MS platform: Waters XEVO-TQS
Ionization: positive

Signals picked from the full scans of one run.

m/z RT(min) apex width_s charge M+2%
714.693 0.17 3.0e7 10 - -
326.310 0.17 3.0e7 37 - -
686.659 0.23 3.0e7 13 - -
686.723 0.27 2.8e7 9 - -
760.457 0.30 2.8e7 8 - -
459.633 0.34 3.0e7 17 - -
734.023 0.34 2.9e7 11 - -
535.799 0.36 2.8e7 8 - -
239.903 0.46 3.0e7 27 - -
535.671 0.48 2.9e7 10 - -
714.757 0.48 2.9e7 8 - -
535.863 0.48 2.9e7 24 - -
686.467 0.51 3.0e7 11 - -
714.693 0.57 2.9e7 9 - -
239.775 0.57 2.9e7 8 - -
760.393 0.59 3.1e7 19 - -
686.531 0.59 2.9e7 29 - -
240.351 0.63 2.9e7 8 - -
734.023 0.65 3.0e7 19 - -
459.633 0.78 3.0e7 11 - -
326.310 0.80 2.9e7 9 - -
240.095 0.82 3.6e7 67 - -
239.839 0.82 3.0e7 18 - -
760.393 0.86 3.2e7 8 - -
834.191 0.86 3.0e7 15 - -
686.723 0.93 3.0e7 8 - -
694.340 1.01 3.2e7 34 - -
515.701 1.05 3.2e7 26 - -
686.531 1.05 2.9e7 26 - -
714.821 1.09 3.1e7 9 - -
834.191 1.12 3.0e7 9 - -
535.671 1.14 2.8e7 16 - -
535.863 1.16 2.8e7 7 - -
362.537 1.18 3.2e7 18 - -
692.099 1.20 2.8e7 6 - -
387.947 1.28 2.3e7 6 - -
515.765 1.28 2.2e7 5 - -
239.711 1.33 2.6e7 7 - -
388.203 1.33 2.5e7 6 - -
388.267 1.33 2.5e7 6 - -
452.784 1.41 1.3e8 18 - -
452.400 1.43 1.3e8 14 - -
452.464 1.43 1.3e8 16 - -
452.528 1.43 1.3e8 17 - -
452.592 1.43 1.3e8 18 - -
452.656 1.43 1.3e8 18 - -
452.720 1.43 1.3e8 18 - -
149.144 1.43 1.3e8 19 - -
149.080 1.43 1.3e8 21 - -
149.016 1.43 1.3e8 21 - -
148.952 1.43 1.3e8 22 - -
148.888 1.43 1.3e8 21 - -
148.824 1.43 1.3e8 21 - -
148.760 1.43 1.3e8 21 - -
148.632 1.43 1.3e8 19 - -
148.568 1.43 1.3e8 19 - -
148.504 1.43 1.3e8 19 - -
452.848 1.43 1.3e8 19 - -
148.696 1.43 1.3e8 21 - -
452.976 1.43 1.3e8 18 - -
453.040 1.43 1.3e8 18 - -
453.104 1.43 1.3e8 17 - -
453.168 1.43 1.3e8 16 - -
453.232 1.43 1.3e8 14 - -
452.912 1.43 1.3e8 19 - -
453.296 1.43 1.3e8 7 - -
452.336 1.43 1.3e8 7 - -
149.208 1.43 1.3e8 19 - -
148.440 1.43 1.2e8 19 - -
414.893 1.43 1.1e8 6 - -
453.360 1.43 1.1e8 7 - -
415.085 1.43 1.1e8 6 - -
415.149 1.43 1.0e8 6 - -
414.765 1.43 1.0e8 6 - -
415.021 1.43 1.0e8 6 - -
414.701 1.43 1.0e8 6 - -
414.957 1.43 1.0e8 6 - -
414.829 1.43 1.0e8 6 - -
414.637 1.43 9.6e7 6 - -
414.573 1.43 8.8e7 6 - -
453.424 1.43 8.8e7 6 - -
415.213 1.43 8.5e7 6 - -
453.488 1.43 8.2e7 6 - -
149.272 1.43 8.1e7 18 - -
452.272 1.43 8.1e7 6 - -
414.509 1.43 8.0e7 6 - -
415.277 1.43 7.9e7 7 - -
453.552 1.43 7.7e7 6 - -
453.936 1.43 7.6e7 7 - -
453.872 1.43 7.6e7 6 - -
454.000 1.43 7.5e7 6 - -
453.744 1.43 7.5e7 6 - -
453.808 1.43 7.1e7 6 - -
453.616 1.43 7.1e7 6 - -
454.128 1.43 7.1e7 6 - -
414.445 1.43 7.0e7 8 - -
454.064 1.43 7.0e7 6 - -
453.680 1.43 7.0e7 7 - -
454.192 1.43 5.5e7 7 - -
149.336 1.43 4.5e7 16 - -
759.945 1.43 4.2e7 9 - -
611.965 1.45 4.0e7 9 - -
487.539 1.49 4.5e7 30 - -
326.374 1.49 3.2e7 15 - -
240.095 1.50 5.5e7 10 - -
239.967 1.50 5.2e7 10 - -
240.031 1.50 5.2e7 10 - -
240.159 1.50 5.2e7 13 - -
240.351 1.50 4.6e7 9 - -
239.903 1.50 4.5e7 8 - -
239.839 1.50 4.3e7 10 - -
239.775 1.50 4.2e7 10 - -
239.711 1.50 4.1e7 8 - -
240.415 1.50 3.6e7 8 - -
239.647 1.50 3.1e7 7 - -
388.075 1.50 2.8e7 7 - -
148.376 1.52 5.2e7 22 - -
362.537 1.52 4.4e7 11 - -
326.310 1.52 3.3e7 8 - -
388.011 1.52 3.0e7 6 - -
305.636 1.52 3.0e7 5 - -
388.267 1.52 2.7e7 5 - -
331.431 1.54 4.0e7 10 - -
733.959 1.56 3.4e7 14 - -
734.023 1.56 2.7e7 9 - -
327.142 1.58 2.1e7 7 - -
686.787 1.85 2.9e7 21 - -
832.655 1.89 4.9e7 103 - -
833.999 1.89 3.7e7 69 - -
834.703 1.89 2.6e7 7 - -
834.063 1.90 3.6e7 69 - -
694.084 1.92 6.0e7 109 - -
833.103 1.92 4.2e7 81 - -
760.905 1.92 2.7e7 23 - -
694.468 1.92 2.5e7 7 - -
714.565 1.94 3.2e7 16 - -
712.069 1.96 6.1e7 111 - -
733.895 1.96 4.1e7 83 - -
757.193 1.96 3.5e7 64 - -
714.821 1.96 3.4e7 17 - -
686.659 1.96 3.2e7 27 - -
714.885 1.96 3.1e7 17 - -
714.693 1.96 2.9e7 23 - -
686.979 1.96 2.4e7 14 - -
832.527 1.98 4.8e7 102 - -
833.167 1.98 4.5e7 88 - -
833.743 1.98 4.5e7 95 - -
833.231 1.98 4.5e7 94 - -
832.911 1.98 4.4e7 96 - -
833.039 1.98 4.3e7 94 - -
833.551 1.98 4.2e7 95 - -
833.807 1.98 4.2e7 90 - -
734.023 1.98 3.5e7 31 - -
760.585 1.98 3.2e7 25 - -
714.501 1.98 2.9e7 15 - -
535.607 1.98 2.5e7 10 - -
712.005 2.00 6.7e7 112 - -
831.823 2.00 5.8e7 112 - -
733.575 2.00 4.6e7 96 - -
733.831 2.00 4.4e7 65 - -
833.679 2.00 4.3e7 90 - -
832.975 2.00 4.3e7 98 - -
833.359 2.00 4.1e7 83 - -
733.959 2.00 4.1e7 40 - -
833.423 2.00 4.1e7 95 - -
834.191 2.00 3.2e7 43 - -
535.735 2.00 2.9e7 8 - -
760.777 2.00 2.7e7 23 - -
612.285 2.00 2.6e7 17 - -
833.295 2.02 4.4e7 93 - -
733.767 2.02 4.4e7 86 - -
326.886 2.02 4.3e7 85 - -
831.247 2.02 3.7e7 69 - -
686.595 2.02 3.1e7 26 - -
612.157 2.02 3.1e7 26 - -
686.531 2.02 3.0e7 35 - -
834.383 2.02 2.5e7 19 - -
833.487 2.04 4.3e7 81 - -
833.615 2.04 4.2e7 89 - -
734.087 2.04 3.1e7 9 - -
714.629 2.04 2.9e7 14 - -
612.221 2.04 2.9e7 22 - -
832.335 2.06 5.1e7 106 - -
750.664 2.06 4.5e7 40 - -
750.792 2.08 4.5e7 51 - -
750.408 2.08 3.7e7 34 - -
714.757 2.08 2.9e7 19 - -
832.847 2.09 5.0e7 102 - -
750.920 2.09 4.4e7 41 - -
750.984 2.09 4.3e7 39 - -
833.935 2.09 4.0e7 79 - -
750.472 2.09 3.9e7 33 - -
487.539 2.09 3.5e7 51 - -
686.723 2.09 3.2e7 22 - -
760.521 2.09 2.9e7 22 - -
760.649 2.09 2.9e7 24 - -
750.728 2.11 4.5e7 51 - -
750.536 2.11 4.0e7 40 - -
327.014 2.11 3.9e7 95 - -
751.048 2.11 3.7e7 35 - -
